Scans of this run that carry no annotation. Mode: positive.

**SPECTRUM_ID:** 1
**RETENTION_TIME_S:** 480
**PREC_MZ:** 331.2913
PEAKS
81.073/4
95.089/13
105.035/31
109.104/5
149.063/100
150.067/11
150.987/7
209.028/7

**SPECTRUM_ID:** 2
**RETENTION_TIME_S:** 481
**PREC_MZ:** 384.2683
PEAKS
95.086/9
164.988/14
239.026/7
333.161/9
335.174/25
336.176/7
337.190/17
353.186/21
355.201/100
356.204/19

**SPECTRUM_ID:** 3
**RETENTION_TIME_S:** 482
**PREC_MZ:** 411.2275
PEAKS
105.034/6
149.063/10
333.160/12
335.173/27
336.178/9
337.189/24
351.170/9
353.188/19
355.201/100
356.202/17

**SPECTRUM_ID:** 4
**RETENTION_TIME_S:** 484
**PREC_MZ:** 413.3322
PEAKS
149.063/9
283.031/3
333.160/3
335.175/6
337.190/3
353.184/3
355.199/14
356.205/3
410.483/8
413.333/100

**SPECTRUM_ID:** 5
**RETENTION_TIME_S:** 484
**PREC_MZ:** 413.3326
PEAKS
105.036/4
149.063/10
159.120/5
283.033/4
335.169/7
353.185/3
355.200/16
410.481/9
411.486/5
413.332/100

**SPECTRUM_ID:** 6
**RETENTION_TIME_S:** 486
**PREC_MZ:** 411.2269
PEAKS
105.036/12
146.976/15
149.063/14
159.121/17
335.174/41
337.187/28
353.186/38
355.200/100
356.201/29
395.377/10

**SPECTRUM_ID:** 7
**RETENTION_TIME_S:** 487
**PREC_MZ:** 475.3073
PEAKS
139.005/12
251.052/78
252.056/11
307.115/100
308.119/19
363.178/96
364.185/20
419.241/16
472.343/12
473.335/12

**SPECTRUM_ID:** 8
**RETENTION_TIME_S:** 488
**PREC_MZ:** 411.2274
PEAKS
105.035/6
133.103/7
149.063/12
333.160/8
335.176/20
336.174/7
337.186/17
353.184/14
355.199/100
356.205/13

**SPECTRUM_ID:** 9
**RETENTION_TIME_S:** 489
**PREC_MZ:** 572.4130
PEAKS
117.094/38
133.089/27
175.136/60
177.116/26
261.114/46
337.112/100
365.144/41
389.259/44
447.299/30
569.412/27

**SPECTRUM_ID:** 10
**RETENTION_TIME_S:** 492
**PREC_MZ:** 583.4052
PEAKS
89.063/2
133.087/2
175.134/2
267.162/4
447.299/2
505.342/2
580.396/3
581.358/2
581.402/2
583.405/100

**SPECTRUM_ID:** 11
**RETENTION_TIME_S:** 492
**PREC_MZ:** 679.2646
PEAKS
337.111/45
338.114/8
365.143/100
366.146/23
677.490/5

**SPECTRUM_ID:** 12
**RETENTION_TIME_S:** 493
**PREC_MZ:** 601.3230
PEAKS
179.072/10
259.039/12
315.103/33
316.105/5
471.184/9
499.252/7
527.249/13
545.260/14
599.460/8
601.322/100

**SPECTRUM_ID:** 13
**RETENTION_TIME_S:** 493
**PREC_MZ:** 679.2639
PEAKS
337.111/47
338.114/8
365.143/100
366.146/23
677.491/5

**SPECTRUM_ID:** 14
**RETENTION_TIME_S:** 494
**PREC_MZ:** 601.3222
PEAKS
179.072/13
259.039/14
315.103/38
316.106/5
471.183/10
499.252/11
501.268/5
527.248/17
545.259/15
601.323/100

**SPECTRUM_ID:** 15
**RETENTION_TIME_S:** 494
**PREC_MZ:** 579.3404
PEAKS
180.993/46
199.004/10
219.010/8
235.005/36
237.057/10
244.989/21
263.000/100
264.003/9
319.064/14
449.201/8

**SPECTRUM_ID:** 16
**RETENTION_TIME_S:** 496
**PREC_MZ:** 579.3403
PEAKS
162.982/8
180.993/52
199.004/9
219.009/10
235.004/37
237.057/9
244.990/21
263.000/100
264.004/10
319.064/13

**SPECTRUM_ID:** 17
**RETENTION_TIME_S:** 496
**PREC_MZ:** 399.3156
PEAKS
115.962/12
117.964/4
133.973/9
149.062/8
215.027/6
311.299/5
312.301/4
337.213/5
399.316/100

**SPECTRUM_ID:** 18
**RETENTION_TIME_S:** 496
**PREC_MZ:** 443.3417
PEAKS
105.035/4
109.101/5
149.064/4
179.072/5
259.041/4
315.107/4
389.178/7
423.330/4
441.331/11
443.341/100

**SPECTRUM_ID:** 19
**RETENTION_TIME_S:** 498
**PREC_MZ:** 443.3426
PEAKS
105.036/4
135.121/4
143.088/5
145.104/5
149.062/5
149.135/5
315.102/5
389.182/5
441.328/11
443.343/100

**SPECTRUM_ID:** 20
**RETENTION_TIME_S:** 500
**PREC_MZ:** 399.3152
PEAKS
115.962/7
133.973/10
159.120/3
197.016/4
247.936/3
337.211/5
380.323/3
397.304/4
399.315/100

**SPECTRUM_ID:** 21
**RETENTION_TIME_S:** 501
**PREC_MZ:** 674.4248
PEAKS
133.091/7
283.267/7
337.112/37
365.143/96
411.145/5
445.319/8
489.350/8
671.484/6
672.455/7
674.422/100

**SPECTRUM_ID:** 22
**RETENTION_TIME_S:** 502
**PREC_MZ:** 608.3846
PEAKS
117.094/9
125.003/7
283.269/8
323.094/8
367.124/8
401.295/10
411.145/8
445.322/11
489.347/9
608.382/100

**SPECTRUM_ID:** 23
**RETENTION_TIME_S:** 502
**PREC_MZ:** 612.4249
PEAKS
117.092/3
133.089/2
175.137/2
283.268/2
563.386/2
608.884/5
609.382/7
609.906/3
610.351/2
612.425/100

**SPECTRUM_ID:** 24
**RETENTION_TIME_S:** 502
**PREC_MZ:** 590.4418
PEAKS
87.047/26
108.088/22
117.093/43
157.127/18
175.136/32
586.869/18
587.372/58
587.422/100
587.872/23
588.422/55

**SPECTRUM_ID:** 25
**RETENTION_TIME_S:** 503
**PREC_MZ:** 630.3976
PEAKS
125.004/7
133.089/7
323.091/7
367.124/7
445.323/9
455.172/7
489.347/9
577.406/7
627.451/8
630.397/100

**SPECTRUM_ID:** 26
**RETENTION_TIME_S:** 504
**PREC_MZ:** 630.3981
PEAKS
125.004/6
367.119/6
411.145/6
445.322/6
489.346/7
533.380/5
577.400/7
621.426/6
627.457/5
630.396/100

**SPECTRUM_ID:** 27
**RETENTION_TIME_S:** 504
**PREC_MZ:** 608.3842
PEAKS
117.093/6
125.003/6
133.088/7
367.121/8
411.148/8
445.321/6
489.348/8
499.198/6
605.443/6
608.382/100

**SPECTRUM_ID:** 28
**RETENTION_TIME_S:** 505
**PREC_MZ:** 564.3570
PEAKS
125.001/6
323.093/9
367.119/10
401.293/11
411.142/7
445.321/10
455.173/7
489.349/9
561.392/8
564.354/100

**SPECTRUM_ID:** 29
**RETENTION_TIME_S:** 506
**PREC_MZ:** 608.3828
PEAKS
89.062/5
133.087/5
169.029/7
367.121/7
411.150/8
445.321/10
489.349/8
533.372/5
577.402/8
608.381/100

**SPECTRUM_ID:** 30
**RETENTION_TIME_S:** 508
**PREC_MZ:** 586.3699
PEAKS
125.002/11
323.093/9
401.294/8
445.324/11
455.174/8
489.346/15
533.376/10
583.398/11
584.395/8
586.369/100

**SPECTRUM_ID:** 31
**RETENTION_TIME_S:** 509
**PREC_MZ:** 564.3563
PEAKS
125.001/11
207.138/12
323.090/9
367.116/13
401.295/11
445.321/11
455.171/10
489.345/11
533.380/10
564.354/100

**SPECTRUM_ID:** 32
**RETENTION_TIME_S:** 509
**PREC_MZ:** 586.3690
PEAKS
125.001/6
169.030/7
323.093/6
367.118/11
411.145/8
445.324/12
489.349/9
577.405/9
583.394/10
586.367/100

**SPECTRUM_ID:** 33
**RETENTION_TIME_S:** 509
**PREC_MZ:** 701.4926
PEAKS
133.088/4
184.076/45
185.080/2
365.142/4
701.494/100

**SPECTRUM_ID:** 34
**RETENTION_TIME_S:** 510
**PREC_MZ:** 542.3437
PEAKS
323.097/12
337.108/17
367.124/14
401.297/11
411.146/14
445.322/17
455.174/11
539.359/17
539.403/12
542.341/100

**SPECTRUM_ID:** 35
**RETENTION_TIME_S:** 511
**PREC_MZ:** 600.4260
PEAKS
97.067/12
115.078/100
125.002/18
311.191/16
365.143/18
387.241/25
597.358/93
597.421/13
597.859/63
598.361/30

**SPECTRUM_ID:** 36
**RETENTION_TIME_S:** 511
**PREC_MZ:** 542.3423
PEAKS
125.001/16
323.094/20
367.120/14
401.292/13
445.323/14
455.174/20
489.347/22
533.370/21
540.377/11
542.341/100

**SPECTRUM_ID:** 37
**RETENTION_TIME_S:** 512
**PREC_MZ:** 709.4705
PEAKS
184.076/47
323.094/6
365.142/68
366.148/14
401.297/11
445.324/10
707.425/13
707.502/22
707.925/10
709.475/100

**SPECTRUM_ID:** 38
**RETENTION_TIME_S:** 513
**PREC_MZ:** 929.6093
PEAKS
323.094/1
367.119/3
411.147/3
445.321/2
489.342/2
533.369/3
908.619/2
909.632/2
927.629/2
929.611/100

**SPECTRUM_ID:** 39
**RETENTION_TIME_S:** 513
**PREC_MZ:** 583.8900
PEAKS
125.002/65
367.120/96
411.145/100
445.319/74
455.174/62
489.346/89
499.201/62
533.381/92
577.395/81
582.352/60

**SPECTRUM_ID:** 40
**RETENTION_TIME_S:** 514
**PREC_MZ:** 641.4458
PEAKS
117.092/5
175.135/2
283.271/8
325.205/2
389.262/2
545.384/2
638.395/4
639.392/4
639.459/3
641.445/100

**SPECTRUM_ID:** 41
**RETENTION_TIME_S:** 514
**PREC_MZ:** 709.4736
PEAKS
184.076/41
323.092/8
357.263/6
365.141/51
366.146/10
401.294/12
445.320/6
707.424/9
707.499/18
709.473/100

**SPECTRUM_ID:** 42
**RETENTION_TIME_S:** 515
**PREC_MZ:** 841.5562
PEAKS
323.094/3
367.115/4
401.290/2
411.146/5
445.320/5
489.346/5
533.377/2
666.648/2
839.580/4
841.555/100

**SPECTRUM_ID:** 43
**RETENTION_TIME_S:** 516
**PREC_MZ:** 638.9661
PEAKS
117.092/76
175.135/95
233.177/44
283.266/84
325.200/80
337.109/55
389.257/65
447.298/48
621.425/41
637.405/100

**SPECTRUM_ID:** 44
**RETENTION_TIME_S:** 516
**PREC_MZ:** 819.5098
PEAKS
133.087/2
177.114/1
184.077/9
185.080/1
275.098/1
503.317/2
740.577/1
816.524/1
817.572/2
819.509/100

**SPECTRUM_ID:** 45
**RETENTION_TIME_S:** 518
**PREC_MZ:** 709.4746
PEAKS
184.076/45
323.094/9
365.141/63
366.145/11
401.292/10
445.320/6
706.398/6
707.433/8
707.501/19
709.473/100

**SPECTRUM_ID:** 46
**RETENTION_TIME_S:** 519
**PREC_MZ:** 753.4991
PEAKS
184.077/91
323.095/6
367.115/4
401.294/10
445.320/6
751.529/7
753.500/100

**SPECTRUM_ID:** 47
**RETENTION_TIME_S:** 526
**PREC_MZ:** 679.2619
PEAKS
337.109/45
338.113/8
365.141/100
366.144/18

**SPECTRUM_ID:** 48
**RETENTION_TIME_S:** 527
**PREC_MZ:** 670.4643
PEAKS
117.092/4
175.136/3
186.127/1
233.179/2
447.295/2
667.458/3
667.522/3
668.461/1
668.526/2
670.466/100

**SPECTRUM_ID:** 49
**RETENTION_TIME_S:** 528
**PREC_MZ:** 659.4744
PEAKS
117.093/100
157.107/37
175.137/66
233.179/42
331.211/27
389.256/46
447.300/62
505.343/39
563.387/33
621.430/39

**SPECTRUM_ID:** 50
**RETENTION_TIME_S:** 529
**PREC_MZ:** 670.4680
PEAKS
117.093/2
175.135/2
186.127/1
389.256/2
447.298/3
505.345/2
563.387/1
667.461/2
667.517/3
670.467/100

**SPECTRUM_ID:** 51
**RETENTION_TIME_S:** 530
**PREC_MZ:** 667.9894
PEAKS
117.093/15
175.135/10
357.267/21
389.258/8
401.300/9
447.298/13
505.344/10
563.385/10
665.445/100
666.451/42

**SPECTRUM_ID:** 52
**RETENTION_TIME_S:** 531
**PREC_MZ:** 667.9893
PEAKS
115.078/9
117.093/17
175.136/13
313.241/8
357.266/22
389.259/8
447.300/12
505.344/11
665.447/100
666.448/44

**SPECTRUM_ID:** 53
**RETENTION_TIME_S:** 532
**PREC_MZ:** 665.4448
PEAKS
115.078/9
117.094/9
279.065/10
313.240/8
357.269/12
358.271/7
393.215/7
401.298/8
663.473/24
665.447/100

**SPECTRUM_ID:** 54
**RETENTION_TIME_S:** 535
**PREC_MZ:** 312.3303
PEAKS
88.077/16
105.036/41
149.062/79
150.064/4
312.331/100

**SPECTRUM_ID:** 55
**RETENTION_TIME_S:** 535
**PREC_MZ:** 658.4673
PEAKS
97.067/12
115.077/100
117.092/19
175.134/11
185.120/12
387.239/31
445.281/19
447.300/15
503.326/17
655.451/15

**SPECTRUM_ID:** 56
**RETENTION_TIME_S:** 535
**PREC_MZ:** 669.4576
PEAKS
115.078/4
117.091/3
264.271/3
283.269/4
309.283/4
365.144/3
387.241/2
666.449/21
667.446/7
669.458/100

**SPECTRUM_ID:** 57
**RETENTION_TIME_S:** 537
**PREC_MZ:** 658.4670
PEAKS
115.077/63
173.120/17
311.187/14
329.196/12
387.235/18
445.284/19
655.442/100
655.943/82
656.449/31
656.945/14

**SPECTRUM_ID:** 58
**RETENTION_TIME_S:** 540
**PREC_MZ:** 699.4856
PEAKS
117.092/5
175.137/3
184.076/15
186.126/2
389.256/3
447.298/3
505.340/2
563.383/2
621.431/2
699.487/100

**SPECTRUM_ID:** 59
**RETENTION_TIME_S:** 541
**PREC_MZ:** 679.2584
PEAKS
87.046/4
108.088/5
117.093/7
175.135/5
337.109/47
338.113/9
365.141/100
366.144/27

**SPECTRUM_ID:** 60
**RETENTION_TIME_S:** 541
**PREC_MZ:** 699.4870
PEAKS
117.092/4
157.105/2
175.135/3
184.076/11
389.254/2
447.300/2
505.340/3
563.380/2
621.422/2
699.486/100

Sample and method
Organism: Homo sapiens
MS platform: maXis
Preparation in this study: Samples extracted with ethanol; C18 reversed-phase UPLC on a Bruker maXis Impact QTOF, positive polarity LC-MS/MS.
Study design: Untargeted metabolomics of late preterm infants sampled at three body sites: skin, oral cavity and stool. The design compares the metabolite profiles of the body sites, with solvent and swab blanks and standard mixes as controls.
Sample: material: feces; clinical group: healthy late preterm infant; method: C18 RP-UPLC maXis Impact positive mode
